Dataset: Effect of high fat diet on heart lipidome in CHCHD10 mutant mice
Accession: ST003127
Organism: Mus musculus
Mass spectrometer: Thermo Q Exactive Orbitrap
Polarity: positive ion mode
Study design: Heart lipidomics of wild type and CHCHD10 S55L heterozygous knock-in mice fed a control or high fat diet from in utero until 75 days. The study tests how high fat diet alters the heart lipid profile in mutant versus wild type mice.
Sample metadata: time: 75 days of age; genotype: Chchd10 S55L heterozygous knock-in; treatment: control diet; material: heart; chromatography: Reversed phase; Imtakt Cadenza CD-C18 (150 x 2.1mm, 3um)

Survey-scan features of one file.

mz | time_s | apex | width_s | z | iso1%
621.3000 | 341 | 5.0e5 | 7 | 1 | 26
679.1506 | 341 | 3.8e5 | 8 | 3 | 109
645.1285 | 341 | 3.6e5 | 8 | 3 | 108
279.2787 | 341 | 3.4e5 | 7 | - | -
630.4536 | 341 | 3.0e5 | 9 | 3 | 133
693.8268 | 341 | 2.8e5 | 7 | 3 | 134
581.3072 | 342 | 9.9e5 | 7 | 1 | 33
584.3100 | 342 | 7.4e5 | 8 | 1 | 34
688.4989 | 342 | 5.9e5 | 8 | 2 | 80
936.6625 | 342 | 2.7e5 | 7 | 2 | 115
562.3490 | 344 | 4.2e6 | 8 | 1 | 32
592.3360 | 344 | 1.9e6 | 7 | 1 | 32
608.3096 | 344 | 7.4e5 | 7 | 1 | 34
593.4405 | 344 | 7.1e5 | 8 | 2 | 66
1009.7076 | 344 | 3.0e5 | 8 | 2 | 70
666.4875 | 345 | 6.6e5 | 7 | 2 | 68
360.3614 | 345 | 3.2e5 | 7 | 1 | 29
664.4756 | 345 | 3.2e5 | 8 | 3 | 160
713.1725 | 345 | 3.1e5 | 8 | 3 | 82
987.6964 | 345 | 3.0e5 | 7 | 2 | 85
914.6492 | 345 | 2.8e5 | 8 | 2 | 99
761.5473 | 345 | 2.7e5 | 8 | 2 | 114
339.2885 | 346 | 2.6e6 | 8 | 1 | 24
596.3696 | 346 | 2.3e6 | 7 | 1 | 35
533.2839 | 346 | 9.7e5 | 7 | 1 | 30
511.3023 | 346 | 7.0e5 | 7 | 1 | 27
555.2657 | 346 | 3.1e5 | 7 | - | -
615.7774 | 346 | 3.0e5 | 7 | 3 | 87
493.2912 | 346 | 2.9e5 | 7 | - | -
571.4277 | 347 | 6.9e5 | 8 | 2 | 57
645.3318 | 347 | 4.9e5 | 10 | 1 | 34
649.8005 | 347 | 3.7e5 | 8 | 3 | 112
739.5346 | 347 | 3.4e5 | 10 | 2 | 91
965.6818 | 347 | 2.7e5 | 6 | 2 | 108
467.2760 | 348 | 1.1e6 | 7 | 1 | 24
485.2864 | 348 | 1.1e6 | 8 | 1 | 23
313.2728 | 348 | 9.9e5 | 8 | 1 | 22
507.2687 | 348 | 9.1e5 | 8 | 1 | 27
644.4736 | 348 | 5.3e5 | 8 | 2 | 62
683.8228 | 348 | 3.6e5 | 10 | 3 | 140
529.2505 | 348 | 3.5e5 | 7 | 1 | 22
698.4983 | 348 | 3.2e5 | 10 | 3 | 124
508.3389 | 349 | 9.9e5 | 10 | 1 | 25
515.3830 | 349 | 4.8e5 | 8 | 1 | 34
449.2652 | 349 | 4.8e5 | 8 | 1 | 34
717.5222 | 349 | 3.8e5 | 8 | 2 | 102
635.1249 | 349 | 2.8e5 | 7 | 3 | 102
302.3046 | 351 | 3.7e6 | 8 | 1 | 20
549.4148 | 351 | 1.1e6 | 8 | 2 | 77
284.2941 | 351 | 8.4e5 | 8 | 1 | 18
622.4620 | 352 | 5.9e5 | 8 | 2 | 58
1080.7960 | 352 | 4.1e5 | 10 | 1 | 75
669.1477 | 352 | 4.0e5 | 11 | 3 | 95
598.3492 | 352 | 3.8e5 | 7 | - | -
732.8553 | 352 | 3.1e5 | 8 | 3 | 72
504.3075 | 353 | 1.0e6 | 8 | 1 | 30
695.5089 | 353 | 4.0e5 | 8 | 2 | 75
717.8455 | 353 | 3.7e5 | 10 | 3 | 101
712.5201 | 353 | 2.8e5 | 7 | - | -
994.7045 | 353 | 2.7e5 | 7 | 2 | 101
550.2894 | 354 | 1.5e6 | 8 | 1 | 29
572.2715 | 354 | 4.3e5 | 8 | 1 | 35
387.2886 | 354 | 3.5e5 | 7 | 1 | 33
1045.7386 | 354 | 2.8e5 | 8 | 2 | 101
372.3463 | 355 | 4.9e5 | 7 | 1 | 25
703.1698 | 355 | 3.8e5 | 11 | 3 | 134
654.4727 | 355 | 3.1e5 | 10 | 3 | 107
342.3359 | 357 | 5.6e5 | 8 | 1 | 23
600.4476 | 357 | 5.2e5 | 10 | 2 | 59
673.4959 | 357 | 4.8e5 | 7 | 2 | 68
668.4934 | 357 | 4.0e5 | 7 | - | -
476.3726 | 357 | 3.2e5 | 7 | 1 | 37
518.3208 | 358 | 3.3e6 | 7 | 1 | 27
270.3148 | 358 | 1.1e6 | 8 | 1 | 22
534.2947 | 358 | 1.0e6 | 7 | 1 | 26
688.4942 | 358 | 4.3e5 | 10 | 3 | 129
752.2022 | 358 | 3.4e5 | 10 | - | -
737.1921 | 358 | 3.4e5 | 10 | 3 | 141
450.3568 | 359 | 1.2e6 | 13 | 1 | 25
578.4357 | 359 | 9.0e5 | 10 | 2 | 66
724.5299 | 359 | 3.0e5 | 8 | 2 | 79
256.2992 | 360 | 7.8e5 | 8 | 1 | 19
722.5181 | 360 | 4.1e5 | 10 | 3 | 110
673.8195 | 360 | 3.9e5 | 11 | 3 | 106
651.4827 | 360 | 3.4e5 | 12 | 2 | 70
624.4672 | 360 | 3.4e5 | 8 | - | -
771.2152 | 360 | 2.9e5 | 6 | 3 | 169
621.3321 | 360 | 2.8e5 | 8 | 1 | 34
1001.7127 | 360 | 2.7e5 | 6 | 2 | 102
572.3701 | 361 | 5.1e6 | 9 | 1 | 35
594.3521 | 361 | 4.1e5 | 8 | 1 | 34
506.3595 | 361 | 2.6e5 | 8 | 1 | 44
629.4698 | 363 | 3.6e5 | 11 | 2 | 86
368.3516 | 364 | 1.3e6 | 7 | 1 | 25
360.3616 | 364 | 5.5e5 | 7 | 1 | 29
757.2088 | 364 | 3.2e5 | 7 | 1 | 37
556.3025 | 364 | 3.0e5 | 7 | - | -
1053.2485 | 364 | 2.7e5 | 8 | - | -
551.3802 | 365 | 1.5e6 | 6 | 1 | 35
707.8418 | 365 | 5.9e5 | 8 | 3 | 119
